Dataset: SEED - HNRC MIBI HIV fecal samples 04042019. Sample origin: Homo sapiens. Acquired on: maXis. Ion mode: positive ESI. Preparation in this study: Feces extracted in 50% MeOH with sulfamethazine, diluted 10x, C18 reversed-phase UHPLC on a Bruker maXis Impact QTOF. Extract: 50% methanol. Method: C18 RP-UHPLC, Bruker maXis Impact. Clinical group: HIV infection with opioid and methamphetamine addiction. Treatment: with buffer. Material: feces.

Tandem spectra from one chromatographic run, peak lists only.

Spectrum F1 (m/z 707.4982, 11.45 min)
233.1945:4 275.2433:3 277.2210:5 419.2603:3 420.2637:3 537.3502:4 625.3959:8 639.5363:4 670.4348:3 704.5349:29 704.9948:17 705.4976:8 705.6014:3 707.4979:100

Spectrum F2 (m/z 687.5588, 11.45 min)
133.0995:3 357.2112:3 405.2687:5 685.4017:14 685.4828:36 685.9877:26 687.5635:100

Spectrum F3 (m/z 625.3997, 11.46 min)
393.9755:1 455.9894:1 476.0002:1 477.9978:1 540.0133:3 622.0366:22 623.0382:5 625.4005:100

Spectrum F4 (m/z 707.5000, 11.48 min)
121.0644:6 133.0888:7 177.1164:10 233.1932:10 277.2192:14 278.2236:5 420.2627:10 625.4017:13 704.5317:29 704.6245:6 704.9997:14 705.5550:10 705.9879:6 707.4985:100

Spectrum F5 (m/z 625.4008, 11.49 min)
355.0707:1 413.9833:1 455.9926:1 475.9956:1 477.9946:1 540.0171:3 541.0226:1 558.0270:1 622.0361:20 623.0375:5 625.3999:100

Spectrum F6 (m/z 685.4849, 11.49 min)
90.9774:3 405.2668:4 617.5280:7 618.5183:4 669.4250:3 682.4716:9 682.5555:6 682.6151:3 682.9776:12 683.4876:7 683.5727:5 683.6209:5 685.4821:100

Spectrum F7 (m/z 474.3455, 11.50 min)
208.0456:16 209.0554:7 471.3434:5 472.3463:7 474.3463:100

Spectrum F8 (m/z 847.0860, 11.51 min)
233.1932:2 277.2175:3 681.5501:8 682.5541:3 757.4762:2 801.5200:2 845.5352:44 847.0889:100

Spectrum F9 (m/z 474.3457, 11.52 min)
208.0481:9 209.0520:8 471.3509:7 472.3477:9 474.3473:100

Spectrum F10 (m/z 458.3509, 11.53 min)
190.0855:4 456.2765:4 456.3994:5 458.3519:100

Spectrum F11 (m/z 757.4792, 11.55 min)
474.3428:1 544.3222:2 544.8393:1 757.4795:100

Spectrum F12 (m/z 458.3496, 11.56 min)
194.0268:2 456.2797:1 458.3514:100

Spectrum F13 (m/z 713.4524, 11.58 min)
500.3016:1 643.5352:1 713.4525:100

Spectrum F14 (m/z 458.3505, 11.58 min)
108.0827:1 123.1065:1 168.0489:1 303.1676:1 443.3276:1 444.3346:1 456.2678:1 456.4590:1 456.7750:1 458.3506:100

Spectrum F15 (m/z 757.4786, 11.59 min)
472.3376:1 544.3336:1 669.4243:1 703.5275:1 757.4802:100

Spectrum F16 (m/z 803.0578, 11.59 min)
233.1932:3 277.2167:3 407.2133:2 625.3935:2 669.4337:2 713.4571:3 757.4824:2 758.4888:2 800.5784:1 801.5068:48 803.0577:100

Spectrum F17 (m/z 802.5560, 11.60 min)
89.0624:1 121.0656:1 233.1953:2 277.2170:3 407.2150:2 581.3652:1 625.3978:1 669.4251:3 714.4515:2 757.4767:2 800.0756:1 800.5831:3 801.0210:1 802.5550:100

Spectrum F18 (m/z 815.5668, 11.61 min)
89.0614:1 165.0960:1 233.1935:2 277.2225:2 451.2337:1 495.2545:2 625.3964:1 669.4225:2 670.4339:2 713.4545:3 757.4752:3 758.4797:1 813.5820:2 815.5650:100

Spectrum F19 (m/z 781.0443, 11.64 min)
233.1914:2 277.2211:2 407.2077:1 451.2300:1 537.3481:1 581.3701:1 625.3983:2 669.4263:2 713.4468:6 714.4573:2 757.4836:2 778.0591:2 779.0670:1 781.0446:100

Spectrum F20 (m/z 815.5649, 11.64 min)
233.1947:3 277.2196:2 278.2262:2 407.2105:2 669.4200:3 713.4504:3 757.4766:3 780.5438:1 781.0382:1 801.5048:2 802.5029:1 813.0844:1 813.5839:3 815.5643:100

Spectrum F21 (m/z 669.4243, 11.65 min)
669.4244:100 669.5527:1

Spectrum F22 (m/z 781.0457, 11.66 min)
233.1934:1 277.2206:3 407.2119:2 581.3693:1 625.3968:2 669.4161:3 713.4470:4 714.4620:1 757.5025:2 758.4733:1 778.5731:2 779.3494:1 779.5383:1 781.0449:100

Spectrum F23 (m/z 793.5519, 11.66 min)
233.1930:2 277.2236:2 451.2390:2 581.3630:1 625.3986:3 669.4216:3 670.4269:2 713.4499:5 714.4507:2 757.4755:2 758.4822:1 791.0710:1 791.5685:2 793.5504:100

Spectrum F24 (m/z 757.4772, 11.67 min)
165.0918:1 233.1898:2 234.1953:1 259.2052:1 277.2208:3 326.2088:1 451.2317:1 625.3939:2 626.4042:1 669.4263:5 670.4383:2 713.4501:2 757.4792:100

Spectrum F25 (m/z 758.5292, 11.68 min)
121.0673:1 233.1925:2 277.2211:4 407.2076:1 451.2363:1 581.3765:2 625.4008:4 669.4213:4 670.4194:1 713.4485:4 714.4550:1 756.0420:1 756.5534:1 758.5284:100

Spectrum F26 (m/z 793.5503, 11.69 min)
133.0881:1 233.1888:1 277.2222:2 451.2383:1 581.3736:1 625.3969:2 669.4279:2 713.4514:4 757.4745:2 758.4935:1 759.0334:1 791.0608:2 791.5753:1 793.5503:100

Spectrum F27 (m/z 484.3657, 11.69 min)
165.0921:4 283.2643:4 481.2801:4 484.3649:100

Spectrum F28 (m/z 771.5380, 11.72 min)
233.1913:2 234.1966:1 277.2185:3 451.2368:2 537.3464:1 581.3719:2 625.3961:4 669.4240:3 670.4287:1 713.4471:4 714.4505:2 757.4762:2 769.5574:1 771.5367:100

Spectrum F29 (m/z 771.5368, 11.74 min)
233.1922:2 277.2191:3 407.2083:1 451.2286:2 495.2547:1 537.3442:2 581.3752:2 625.4003:4 669.4219:3 713.4465:4 714.4620:1 757.4741:2 769.5632:1 771.5362:100

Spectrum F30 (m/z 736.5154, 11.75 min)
89.0617:1 147.0820:1 233.1927:1 277.2195:1 451.2361:2 537.3481:1 581.3716:2 625.3961:3 626.3931:2 669.4221:5 670.4308:3 713.4520:2 714.4536:1 736.5146:100

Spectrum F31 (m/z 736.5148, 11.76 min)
165.0918:1 233.1924:2 277.2169:3 451.2321:1 493.3201:1 537.3484:1 581.3689:3 625.3920:4 626.3958:1 669.4217:4 670.4305:1 713.4405:2 714.4615:1 736.5145:100

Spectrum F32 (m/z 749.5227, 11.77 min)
177.1102:1 277.2198:2 407.2096:1 451.2314:1 537.3422:1 581.3680:3 625.3972:5 626.4063:2 669.4272:5 670.4332:2 713.4485:2 745.5521:2 746.5634:4 749.5225:100

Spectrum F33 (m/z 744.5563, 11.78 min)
233.1958:6 277.2221:7 363.1793:5 407.2043:5 451.2387:5 460.2813:28 461.2835:7 537.3472:5 581.3738:12 625.3929:10 669.4193:20 670.4182:6 713.4495:9 744.5569:100

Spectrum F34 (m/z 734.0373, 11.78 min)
147.0815:28 233.1942:39 277.2175:35 407.2020:32 451.2339:39 581.3669:36 582.3699:53 625.3971:64 626.4000:32 669.4230:100 670.4230:47 680.9483:26 713.4576:74 714.4494:43

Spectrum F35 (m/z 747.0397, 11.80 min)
121.0646:7 233.1902:10 277.2181:14 407.2058:7 460.2828:25 461.2894:10 495.2556:6 581.3593:8 582.3701:7 625.3934:15 669.4291:14 670.4307:9 713.4495:10 744.5574:100

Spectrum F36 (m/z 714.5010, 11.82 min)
133.0850:1 147.0821:1 233.1925:2 277.2176:2 451.2321:1 537.3444:1 581.3720:3 582.3747:1 625.4047:3 626.3984:2 669.4250:3 670.4320:2 712.5388:1 714.4998:100

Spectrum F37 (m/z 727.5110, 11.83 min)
131.0735:1 147.0806:1 233.1898:3 277.2175:2 407.2093:1 451.2353:1 537.3428:1 581.3680:3 582.3743:2 625.3974:5 626.4051:2 669.4257:3 685.4362:1 727.5090:100

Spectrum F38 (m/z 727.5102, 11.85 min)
233.1946:2 277.2164:1 407.2046:2 451.2321:1 537.3459:2 581.3702:4 582.3643:1 625.3989:5 626.4069:1 669.4247:5 670.4265:1 685.4423:1 713.4434:1 727.5086:100

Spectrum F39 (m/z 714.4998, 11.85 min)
133.0885:1 233.1920:1 277.2166:2 407.2132:2 493.3204:2 537.3417:1 582.3696:1 625.4088:2 626.4016:1 669.4248:3 714.5004:100

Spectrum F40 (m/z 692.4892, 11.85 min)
149.0967:3 451.2366:2 463.3549:18 464.3664:6 537.3395:2 538.3465:3 581.3658:10 625.3901:4 626.4022:4 627.4002:3 692.4886:100

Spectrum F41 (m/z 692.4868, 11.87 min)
233.1943:1 277.2156:1 321.2400:1 407.2092:1 463.3598:11 464.3574:5 537.3405:2 581.3676:2 582.3808:2 625.3988:6 626.3995:2 627.4063:1 689.5393:1 692.4862:100

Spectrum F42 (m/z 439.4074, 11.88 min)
187.1240:39 188.1298:8 424.3816:5 439.4079:100

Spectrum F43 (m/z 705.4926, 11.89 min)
89.0640:2 223.0697:2 277.2163:5 341.0281:1 355.0789:2 403.2580:1 436.2773:2 495.2571:2 537.3395:2 538.3469:3 581.3677:4 625.3938:5 703.5751:2 705.4960:100

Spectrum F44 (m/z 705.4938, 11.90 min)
133.0870:1 147.0828:1 165.0913:2 233.1941:2 277.2210:2 299.0645:1 355.0728:2 537.3409:3 538.3537:1 581.3686:7 582.3737:1 625.4019:4 703.5632:1 705.4951:100

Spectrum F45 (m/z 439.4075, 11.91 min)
187.1249:37 188.1243:6 424.3942:5 437.2387:6 439.4059:100

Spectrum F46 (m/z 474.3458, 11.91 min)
208.0449:6 209.0548:5 471.3277:9 472.3626:100 474.3415:62

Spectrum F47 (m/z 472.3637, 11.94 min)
208.0419:7 209.0516:3 472.3640:100

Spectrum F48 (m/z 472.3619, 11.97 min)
208.0438:2 470.4630:1 472.3635:100

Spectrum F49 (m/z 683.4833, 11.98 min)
277.2166:2 327.2282:5 403.2588:3 404.2698:2 408.2206:2 419.4870:2 537.3395:5 538.3525:3 581.3718:4 627.4100:2 683.4813:100

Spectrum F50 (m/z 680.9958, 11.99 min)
233.1916:42 277.2158:44 495.2657:46 537.3409:69 581.3708:100 625.4037:50 678.4465:41

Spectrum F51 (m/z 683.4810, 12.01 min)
327.2237:4 403.2609:2 493.3120:5 495.2622:2 537.3434:5 538.3509:3 581.3768:5 625.3990:4 626.4030:4 681.4389:3 683.4811:100

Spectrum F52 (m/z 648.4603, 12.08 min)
447.3647:5 581.3685:6 648.4586:100
